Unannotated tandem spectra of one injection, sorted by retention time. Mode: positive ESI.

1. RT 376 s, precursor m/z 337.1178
124.985  2,
125.015  37,
127.009  5,
139.029  3,
154.065  2,
163.032  4,
190.037  3,
190.077  3,
260.908  2,
268.068  2,
268.912  3,
294.911  3,
308.895  3,
310.062  3,
312.948  3,
315.243  3,
329.879  3,
337.117  100

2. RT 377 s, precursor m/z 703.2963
163.075  4,
441.220  4,
497.172  6,
499.181  6,
556.196  6,
557.199  6,
574.234  5,
575.225  4,
633.260  4,
657.251  10,
658.262  8,
659.267  13,
660.262  6,
685.291  7,
699.351  13,
700.361  28,
701.353  8,
703.299  100

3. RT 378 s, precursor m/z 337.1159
80.049  23,
125.013  92,
147.037  30,
162.096  29,
233.115  26,
257.065  27,
268.101  28,
275.852  30,
281.894  30,
294.903  30,
298.857  25,
300.920  32,
304.041  24,
312.922  100,
313.058  31,
313.847  38,
326.910  38,
335.092  33

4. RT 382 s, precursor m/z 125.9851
84.959  100,
102.958  9,
102.970  10,
111.023  10,
111.992  8

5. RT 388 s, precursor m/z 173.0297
120.952  10,
122.020  14,
130.964  7,
132.002  34,
134.968  9,
143.998  6,
150.014  100,
151.016  6,
173.032  8

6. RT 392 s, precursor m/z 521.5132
104.107  55,
184.073  69,
326.890  14,
363.026  15,
452.808  15,
457.824  22,
462.855  14,
472.825  16,
477.026  15,
498.516  19,
500.883  18,
501.216  16,
507.501  24,
507.993  24,
510.250  14,
518.325  100,
519.250  15,
519.328  26

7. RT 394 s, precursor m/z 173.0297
84.958  6,
120.981  7,
122.017  16,
126.995  6,
131.926  6,
146.072  8,
149.940  9,
149.973  7,
150.015  100,
151.935  10,
161.037  9,
162.053  12,
166.983  9,
168.028  14

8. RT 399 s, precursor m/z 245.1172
160.050  6,
162.032  7,
177.053  6,
184.043  5,
189.053  13,
198.044  5,
200.949  7,
201.125  5,
201.149  6,
206.042  7,
217.084  7,
220.937  8,
220.988  6,
221.752  6,
222.080  7,
225.058  6,
240.935  7,
245.120  100

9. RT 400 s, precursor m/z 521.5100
155.019  11,
163.076  13,
263.247  11,
267.100  16,
299.085  11,
306.279  11,
337.271  100,
338.281  32,
338.862  13,
339.275  16,
348.878  13,
422.832  11,
436.954  12,
452.874  11,
498.496  11,
500.494  13,
507.494  21,
517.004  11

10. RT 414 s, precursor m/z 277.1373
85.027  2,
118.028  2,
131.001  2,
147.117  2,
149.011  3,
156.035  16,
167.022  3,
177.011  1,
191.021  2,
192.805  2,
203.017  2,
229.997  6,
234.949  3,
241.224  2,
253.016  2,
253.927  1,
255.068  2,
277.138  100

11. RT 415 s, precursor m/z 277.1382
130.999  6,
131.082  5,
142.999  5,
156.036  11,
165.035  5,
177.166  5,
185.042  7,
198.958  5,
210.963  7,
211.984  6,
218.935  5,
221.025  5,
229.992  20,
234.954  17,
255.091  8,
257.968  6,
258.863  8,
277.138  100

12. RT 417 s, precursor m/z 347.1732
130.998  6,
149.014  7,
152.984  7,
156.036  7,
164.037  5,
171.004  10,
201.007  6,
217.040  6,
219.017  7,
219.050  8,
266.943  6,
275.147  7,
303.230  5,
318.103  9,
318.925  6,
324.199  6,
325.900  5,
347.173  100

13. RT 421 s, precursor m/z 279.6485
83.086  53,
90.977  67,
97.991  63,
109.103  93,
162.929  65,
169.928  72,
184.075  88,
193.943  72,
214.923  63,
231.936  67,
233.139  84,
234.962  77,
236.934  100,
248.946  77,
258.996  53,
260.040  60,
263.220  56,
265.947  77

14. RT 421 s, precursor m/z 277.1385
93.068  6,
98.976  5,
121.102  5,
149.015  11,
156.036  12,
177.037  6,
186.939  5,
193.944  4,
205.111  4,
206.985  7,
229.880  5,
229.993  12,
234.952  17,
236.933  5,
250.042  4,
252.957  13,
256.956  5,
277.138  100

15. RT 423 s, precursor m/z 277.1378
152.960  18,
156.031  19,
167.024  15,
175.077  14,
198.960  29,
217.081  14,
229.977  22,
231.932  24,
234.955  39,
240.123  14,
252.965  54,
254.950  20,
257.063  13,
257.967  22,
262.083  14,
275.195  13,
275.278  14,
277.136  100

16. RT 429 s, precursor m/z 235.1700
135.079  6,
151.987  8,
152.987  8,
166.087  5,
166.924  7,
170.931  4,
175.090  7,
179.101  16,
192.098  6,
193.037  9,
193.947  9,
194.941  9,
216.927  6,
217.070  7,
229.986  6,
235.172  100

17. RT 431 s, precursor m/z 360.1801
126.025  12,
133.031  13,
149.014  16,
156.033  14,
163.068  18,
167.024  16,
177.051  15,
228.060  12,
261.039  15,
279.085  12,
279.157  42,
282.035  17,
296.051  15,
320.896  13,
330.391  15,
334.889  16,
355.137  17,
360.178  100

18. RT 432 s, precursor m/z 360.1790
112.993  8,
130.996  7,
134.095  7,
147.035  9,
152.954  7,
156.036  14,
158.989  7,
163.073  7,
192.090  7,
226.929  6,
228.059  6,
279.091  8,
279.337  8,
314.911  8,
321.205  10,
338.916  10,
339.387  7,
360.181  100

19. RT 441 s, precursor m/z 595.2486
185.014  18,
206.090  12,
222.966  11,
264.973  15,
282.982  30,
300.995  19,
302.000  12,
321.235  11,
327.834  9,
331.213  14,
346.856  10,
409.126  9,
449.810  12,
455.007  12,
485.121  11,
489.762  9,
535.210  13,
595.243  100

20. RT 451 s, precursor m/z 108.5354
87.002  100,
89.905  14,
96.008  25,
97.993  20,
106.938  23

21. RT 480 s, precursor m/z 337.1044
165.139  11,
173.044  8,
193.085  7,
210.071  5,
221.095  5,
232.928  7,
242.148  7,
303.022  6,
303.079  10,
304.087  5,
308.087  18,
308.910  6,
312.934  6,
315.100  9,
316.256  7,
316.900  6,
318.824  7,
337.103  100

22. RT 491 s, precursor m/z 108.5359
87.004  13,
96.509  11,
97.510  13,
98.492  12,
98.512  100

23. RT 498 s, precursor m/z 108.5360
77.999  100,
96.010  74,
105.013  82

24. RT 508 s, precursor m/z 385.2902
121.102  5,
162.866  6,
214.134  4,
226.008  4,
245.121  4,
254.989  6,
290.911  5,
296.865  5,
311.345  5,
332.885  4,
338.037  4,
350.191  6,
350.909  5,
362.367  5,
368.854  4,
380.232  5,
382.757  5,
385.290  100

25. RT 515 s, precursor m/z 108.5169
87.003  29,
96.010  26,
98.012  100,
99.003  26

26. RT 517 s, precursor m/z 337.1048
139.142  11,
228.905  8,
233.150  12,
234.897  8,
258.893  8,
285.110  8,
292.892  9,
298.905  8,
303.111  11,
303.185  12,
312.918  14,
315.167  12,
329.183  8,
330.875  10,
330.998  9,
332.189  8,
333.384  8,
337.105  100

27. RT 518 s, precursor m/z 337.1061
95.048  11,
187.021  7,
212.096  10,
216.975  8,
218.936  6,
242.976  14,
278.907  9,
284.906  11,
285.857  7,
289.029  7,
296.898  11,
306.898  12,
308.896  7,
312.923  9,
320.887  9,
327.184  7,
333.926  6,
337.103  100

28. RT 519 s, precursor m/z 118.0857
96.997  6,
118.086  100

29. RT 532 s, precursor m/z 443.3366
83.082  5,
161.063  5,
190.137  6,
191.973  6,
229.192  6,
254.941  6,
280.930  6,
311.152  6,
362.857  5,
371.076  5,
393.370  7,
395.848  6,
396.849  5,
398.914  5,
402.321  5,
403.186  26,
424.494  8,
443.336  100

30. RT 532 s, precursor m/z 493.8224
220.944  2,
254.146  2,
289.182  2,
298.201  2,
310.200  2,
331.707  2,
335.153  2,
359.746  2,
385.187  2,
390.855  2,
413.863  2,
427.343  2,
460.249  2,
469.316  2,
479.831  3,
480.352  2,
487.313  2,
493.820  100

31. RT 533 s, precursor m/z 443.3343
237.203  13,
255.166  6,
257.902  8,
291.988  8,
312.841  6,
345.909  7,
356.346  6,
359.813  9,
376.824  7,
377.271  9,
394.651  6,
403.186  36,
407.069  8,
408.823  8,
413.126  6,
416.784  7,
419.246  6,
443.336  100

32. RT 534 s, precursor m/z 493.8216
150.124  4,
170.067  4,
184.825  4,
272.968  4,
300.167  4,
322.397  4,
337.224  4,
338.231  4,
339.917  4,
345.732  4,
351.234  4,
354.336  4,
374.252  4,
423.278  10,
436.777  6,
448.854  5,
482.816  4,
493.821  100

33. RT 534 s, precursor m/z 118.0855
92.943  6,
118.085  100

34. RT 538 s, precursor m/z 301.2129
75.023  10,
124.123  11,
133.979  14,
135.078  8,
137.133  8,
143.108  10,
151.079  8,
173.135  7,
258.908  9,
268.875  6,
268.948  7,
272.982  10,
276.936  13,
285.038  11,
290.138  9,
301.217  100

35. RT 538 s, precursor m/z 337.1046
138.967  15,
162.986  15,
169.814  14,
174.986  12,
188.982  12,
189.014  15,
192.775  14,
203.002  13,
203.023  12,
226.050  13,
232.857  14,
264.069  13,
274.894  13,
287.128  16,
313.909  16,
317.179  19,
335.155  34,
337.106  100

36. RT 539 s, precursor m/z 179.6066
97.989  8,
119.040  12,
121.100  9,
123.118  13,
133.987  9,
139.962  9,
143.068  7,
149.126  10,
152.937  5,
156.111  10,
159.051  13,
161.008  12,
166.948  9,
168.098  29,
174.942  8,
176.048  21,
177.101  100

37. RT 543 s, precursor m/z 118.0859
98.959  3,
118.084  100

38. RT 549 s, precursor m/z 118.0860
76.922  3,
118.086  100

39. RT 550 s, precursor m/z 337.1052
99.962  13,
136.947  13,
216.131  9,
244.851  9,
255.146  8,
260.858  10,
268.919  8,
275.117  11,
278.240  8,
298.908  8,
301.073  9,
309.905  8,
310.891  9,
312.890  14,
314.761  11,
319.382  15,
326.870  10,
337.103  100

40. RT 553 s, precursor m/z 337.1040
82.945  9,
163.157  10,
190.096  11,
201.161  12,
223.043  12,
241.017  9,
269.918  12,
274.918  12,
287.244  10,
294.742  7,
303.894  6,
307.896  8,
308.908  11,
326.915  10,
331.208  7,
335.189  21,
337.101  100

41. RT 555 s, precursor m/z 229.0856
128.065  11,
128.953  11,
137.984  10,
144.059  6,
164.969  7,
168.057  10,
169.067  10,
173.101  10,
175.037  36,
176.940  9,
182.931  10,
183.077  7,
194.051  11,
204.970  15,
211.070  6,
213.055  7,
214.061  7,
229.089  100

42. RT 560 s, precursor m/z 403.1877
95.088  13,
219.067  14,
251.151  11,
271.109  13,
299.006  13,
320.127  13,
333.208  11,
334.115  75,
335.125  100,
336.175  13,
341.082  15,
342.911  11,
360.076  15,
364.883  14,
369.094  12,
387.237  12,
401.238  13,
403.183  93

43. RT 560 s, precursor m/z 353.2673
161.095  8,
217.037  9,
231.948  10,
258.018  7,
259.097  7,
267.254  6,
269.093  9,
285.096  7,
293.842  6,
301.923  8,
313.933  10,
322.887  9,
331.133  7,
340.333  6,
346.899  8,
349.067  6,
351.246  6,
353.270  100

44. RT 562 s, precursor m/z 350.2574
112.029  19,
169.029  10,
170.085  8,
174.058  10,
239.234  12,
276.972  9,
313.270  25,
316.244  11,
318.695  9,
320.868  8,
320.898  18,
322.886  10,
326.085  8,
330.880  8,
331.215  25,
331.291  9,
347.840  12,
350.256  100

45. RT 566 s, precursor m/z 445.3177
99.090  5,
111.047  8,
114.049  6,
129.052  5,
241.217  100,
242.219  15,
252.947  5,
271.916  7,
299.912  8,
337.199  5,
362.886  5,
375.340  5,
395.868  7,
405.852  6,
423.831  5,
427.302  15,
428.291  8,
431.346  6

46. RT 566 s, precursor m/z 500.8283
297.699  2,
302.696  1,
316.196  1,
317.208  1,
317.709  2,
345.238  1,
373.746  2,
374.249  1,
378.742  1,
379.238  1,
401.774  1,
406.767  1,
430.290  1,
486.832  2,
487.836  1,
491.831  2,
492.333  1,
500.829  100

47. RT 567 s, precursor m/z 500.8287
232.149  2,
293.687  1,
301.137  1,
301.173  1,
317.212  3,
344.210  1,
345.228  1,
373.745  3,
378.741  1,
387.746  1,
430.791  1,
444.310  1,
473.529  1,
486.820  4,
487.335  2,
491.822  1,
492.338  1,
500.829  100

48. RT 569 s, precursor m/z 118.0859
95.031  5,
118.086  100

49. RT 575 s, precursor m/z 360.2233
100.987  10,
121.103  12,
125.131  10,
229.085  8,
234.199  11,
243.975  8,
266.255  9,
287.063  8,
288.901  9,
290.900  8,
294.902  10,
304.841  10,
319.193  9,
328.703  9,
337.206  100,
338.002  10,
338.203  10,
355.213  12

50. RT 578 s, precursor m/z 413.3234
82.029  5,
116.001  4,
247.122  5,
248.955  5,
254.899  6,
335.172  7,
336.174  5,
336.210  7,
370.879  6,
371.136  6,
374.463  6,
375.182  6,
376.209  5,
378.203  5,
383.867  5,
388.089  6,
407.897  4,
413.326  100

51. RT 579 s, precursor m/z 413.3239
195.877  10,
239.870  8,
278.909  8,
312.193  7,
335.852  12,
337.925  17,
342.923  8,
344.796  9,
350.873  12,
360.656  12,
367.217  12,
368.888  14,
369.251  8,
372.890  11,
382.892  8,
388.891  11,
395.220  11,
413.322  100

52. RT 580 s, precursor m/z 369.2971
137.975  11,
206.201  14,
212.951  12,
234.879  15,
243.901  14,
247.017  11,
261.889  13,
297.119  12,
313.882  13,
326.359  14,
330.390  16,
348.936  14,
359.211  19,
360.903  17,
366.863  18,
366.993  12,
367.290  14,
369.300  100

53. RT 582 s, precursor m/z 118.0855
76.929  16,
94.941  8,
114.025  10,
118.085  100

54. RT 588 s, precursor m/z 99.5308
87.005  29,
88.024  100,
97.012  81,
97.992  38

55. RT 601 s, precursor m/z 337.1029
111.070  13,
144.959  12,
160.059  13,
177.042  19,
213.880  13,
221.036  19,
241.213  30,
260.102  13,
261.066  76,
267.194  13,
267.865  13,
275.191  15,
311.873  14,
314.062  13,
327.188  13,
335.113  16,
335.181  55,
337.106  100

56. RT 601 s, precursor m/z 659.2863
328.861  10,
337.038  9,
374.188  10,
378.842  12,
398.861  10,
402.847  13,
413.235  11,
436.712  9,
438.772  10,
438.847  8,
477.851  9,
485.759  8,
604.024  12,
607.091  9,
611.756  10,
634.839  10,
656.383  12,
659.292  100

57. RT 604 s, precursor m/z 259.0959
132.051  6,
189.054  23,
192.909  6,
203.921  11,
205.048  14,
208.892  8,
217.865  7,
224.156  7,
226.059  8,
227.076  8,
228.970  7,
229.048  20,
229.083  12,
243.069  13,
248.936  7,
252.948  23,
254.930  8,
259.093  100

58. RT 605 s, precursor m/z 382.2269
113.130  16,
143.996  17,
193.949  15,
219.101  13,
254.835  13,
254.994  14,
261.132  13,
267.920  24,
294.112  16,
295.174  13,
306.900  13,
313.144  12,
313.204  59,
314.215  15,
316.911  12,
331.218  100,
332.222  22,
349.226  17

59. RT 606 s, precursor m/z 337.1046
83.084  9,
95.084  25,
143.036  9,
148.065  17,
158.900  10,
167.101  10,
196.852  12,
236.095  10,
239.249  10,
261.055  11,
285.234  16,
303.237  17,
313.209  29,
322.204  11,
331.210  54,
335.182  26,
335.224  26,
337.106  100

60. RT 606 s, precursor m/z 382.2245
153.131  13,
255.136  9,
272.077  9,
295.188  15,
313.203  28,
317.204  12,
321.159  12,
331.215  100,
332.215  25,
332.803  12,
333.247  15,
335.201  15,
335.330  16,
335.865  9,
349.220  16,
350.222  10,
359.218  10,
375.722  12

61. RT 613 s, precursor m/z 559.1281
139.123  4,
217.040  4,
223.047  3,
225.058  3,
304.130  3,
317.860  4,
373.096  7,
374.102  6,
394.862  5,
395.726  3,
457.192  4,
484.792  3,
501.918  4,
513.984  3,
514.826  3,
517.797  4,
517.867  6,
559.133  100

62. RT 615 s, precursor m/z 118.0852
76.931  5,
118.085  100

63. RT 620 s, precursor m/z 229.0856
124.955  8,
127.966  6,
147.041  8,
151.954  10,
166.957  7,
168.181  8,
173.062  9,
176.856  8,
179.059  9,
181.944  7,
187.040  6,
199.118  8,
204.959  10,
213.056  21,
213.876  11,
214.140  8,
221.107  10,
229.083  100

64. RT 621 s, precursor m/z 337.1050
105.072  8,
133.928  9,
163.120  10,
215.012  11,
271.873  19,
289.874  11,
290.040  7,
290.862  13,
295.906  11,
305.688  13,
308.873  7,
310.847  8,
330.925  11,
331.219  7,
332.211  9,
335.050  8,
335.218  10,
337.105  100

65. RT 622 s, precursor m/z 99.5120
87.000  21,
88.005  100,
88.021  29,
92.946  21

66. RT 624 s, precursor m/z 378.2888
95.085  4,
97.099  5,
113.134  2,
123.116  3,
131.000  6,
149.011  2,
223.048  12,
245.160  4,
267.258  3,
313.141  2,
341.230  8,
341.304  8,
342.237  6,
343.233  2,
359.246  18,
359.317  3,
360.247  5,
378.289  100

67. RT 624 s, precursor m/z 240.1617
83.066  6,
97.100  15,
98.976  6,
99.115  6,
130.986  14,
131.003  18,
149.011  56,
167.023  49,
185.028  6,
189.130  6,
192.907  6,
208.140  30,
215.927  7,
217.146  83,
218.148  10,
226.153  100,
227.150  9,
230.167  8

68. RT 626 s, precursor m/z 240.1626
81.067  7,
85.099  7,
97.090  6,
98.973  7,
114.002  9,
131.001  33,
137.129  7,
149.012  85,
149.935  10,
167.023  43,
201.979  8,
208.140  18,
217.144  67,
217.810  7,
226.149  100,
227.142  8,
228.863  8,
229.150  12

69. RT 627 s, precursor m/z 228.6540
83.085  31,
116.986  60,
131.053  47,
145.107  55,
158.074  35,
158.957  40,
159.043  25,
183.088  44,
184.891  47,
186.982  36,
187.079  65,
187.993  42,
201.039  38,
213.052  98,
213.143  45,
213.849  35,
226.145  100,
227.101  42

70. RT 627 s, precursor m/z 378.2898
123.090  20,
241.068  11,
245.081  11,
267.274  35,
269.919  15,
283.021  15,
292.898  15,
314.870  17,
331.217  14,
340.048  13,
341.241  40,
341.301  16,
342.328  12,
344.091  18,
357.827  23,
359.243  41,
363.310  12,
378.293  100

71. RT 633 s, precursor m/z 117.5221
75.057  100,
76.934  66,
97.022  79

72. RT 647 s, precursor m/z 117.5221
75.934  100,
76.932  84,
89.906  96,
112.951  84,
115.964  92

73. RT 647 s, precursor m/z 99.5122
78.998  11,
89.001  15,
97.009  100

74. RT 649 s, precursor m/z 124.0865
115.966  3,
124.086  100

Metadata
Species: Citrus sinensis
Mass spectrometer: maXis 4G
Preparation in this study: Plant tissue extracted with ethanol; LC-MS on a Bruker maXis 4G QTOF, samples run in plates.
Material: Budwood
Health: Sick
Genotype: rootstock: Swingle
Hlb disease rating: 5
Strain: Valencia
Title: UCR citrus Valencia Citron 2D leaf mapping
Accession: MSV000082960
